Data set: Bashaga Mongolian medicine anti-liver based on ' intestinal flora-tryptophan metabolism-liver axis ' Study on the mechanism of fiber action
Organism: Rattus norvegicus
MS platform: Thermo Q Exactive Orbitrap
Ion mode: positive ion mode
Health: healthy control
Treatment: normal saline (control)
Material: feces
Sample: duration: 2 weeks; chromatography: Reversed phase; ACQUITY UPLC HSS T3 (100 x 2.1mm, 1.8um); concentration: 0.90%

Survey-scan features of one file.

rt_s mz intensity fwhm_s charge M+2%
197 475.3400 1.4e6 8 - -
197 225.1236 1.3e6 10 - -
197 150.0586 1.2e6 10 - -
197 466.2918 1.2e6 17 1 -
197 417.1576 1.1e6 6 - -
197 378.2392 1.0e6 8 - -
197 149.0964 1.0e6 23 - -
197 131.0858 9.6e5 23 - -
197 167.1070 9.4e5 12 - -
197 248.1649 8.3e5 10 - -
197 385.2206 7.9e5 25 - -
197 155.9909 7.4e5 25 - -
197 175.1121 6.8e5 31 - -
197 409.2707 6.0e5 21 - -
197 482.2869 5.9e5 15 - -
197 181.0862 5.2e5 31 - -
197 457.3279 5.0e5 8 - -
197 191.1433 4.9e5 48 - -
197 165.1278 4.6e5 25 - -
197 268.1547 4.0e5 12 - -
197 331.2271 3.7e5 34 - -
197 123.1172 3.2e5 42 - -
197 167.9822 2.9e5 36 - -
197 155.9876 2.7e5 38 - -
199 147.1171 1.4e6 15 - -
199 324.0896 1.1e6 12 - -
199 368.2194 5.8e5 15 - -
199 256.1183 4.2e5 10 - -
199 125.0601 3.6e5 15 - -
201 207.1019 1.6e6 10 - -
201 165.0913 1.4e6 10 - -
201 315.1230 1.2e6 10 - -
201 464.3352 1.1e6 8 - -
201 407.7927 1.0e6 8 - -
201 137.0964 9.6e5 27 - -
201 830.5520 9.2e5 6 - -
201 161.0964 9.2e5 10 - -
201 169.0763 8.9e5 8 - -
201 611.3440 8.7e5 6 - -
201 189.0913 8.5e5 10 - -
201 472.3172 7.7e5 6 - -
201 422.2291 7.6e5 8 - -
201 151.1121 7.2e5 15 - -
201 208.0971 6.7e5 10 - -
201 227.1644 5.9e5 19 - -
201 135.0808 5.8e5 51 - -
201 459.3445 5.6e5 15 - -
201 260.2222 5.5e5 8 - -
201 303.2326 5.1e5 23 - -
201 283.1544 4.5e5 17 - -
201 223.0969 4.4e5 17 - -
201 195.1019 3.7e5 27 - -
201 425.2675 3.4e5 36 - -
201 263.1282 2.9e5 15 - -
201 329.1028 2.7e5 21 - -
203 119.0860 2.0e6 13 - -
203 196.0171 1.7e6 47 - -
203 340.5941 1.4e6 8 - -
203 177.1641 1.3e6 13 - -
203 209.1539 1.1e6 13 - -
203 379.3061 1.1e6 10 - -
203 138.9956 1.0e6 29 - -
203 265.1912 8.9e5 6 - -
203 266.1390 8.2e5 10 - -
203 235.1331 8.1e5 38 - -
203 427.2835 6.9e5 42 - -
203 293.1863 6.7e5 15 - -
203 223.1332 6.4e5 27 - -
203 315.1959 5.9e5 34 - -
203 265.1438 5.8e5 36 - -
203 651.3026 5.5e5 10 - -
203 163.1484 5.5e5 12 - -
203 173.1328 5.4e5 21 - -
203 117.0704 5.3e5 19 - -
203 280.1911 5.0e5 12 - -
203 195.1746 5.0e5 8 - -
203 195.9938 5.0e5 42 - -
203 111.9849 4.8e5 42 - -
203 347.2221 4.1e5 51 - -
203 205.1227 4.0e5 36 - -
203 189.1277 3.9e5 30 - -
203 148.1335 3.5e5 17 - -
203 264.1962 3.1e5 10 - -
203 261.1489 3.0e5 34 - -
203 444.2610 3.0e5 8 - -
203 155.0706 2.9e5 44 - -
203 433.3280 2.7e5 25 - -
203 213.1125 2.3e5 23 - -
203 193.0068 2.2e5 23 - -
205 349.2378 2.0e6 13 1 -
205 221.1539 2.0e6 10 - -
205 205.1591 1.6e6 10 - -
205 270.0426 1.6e6 8 - -
205 231.1382 1.4e6 15 - -
205 145.1015 1.2e6 23 - -
205 187.1485 1.0e6 8 - -
205 237.1488 1.0e6 36 - -
205 255.1593 9.7e5 19 - -
205 219.1383 9.0e5 38 - -
205 303.1707 8.0e5 15 - -
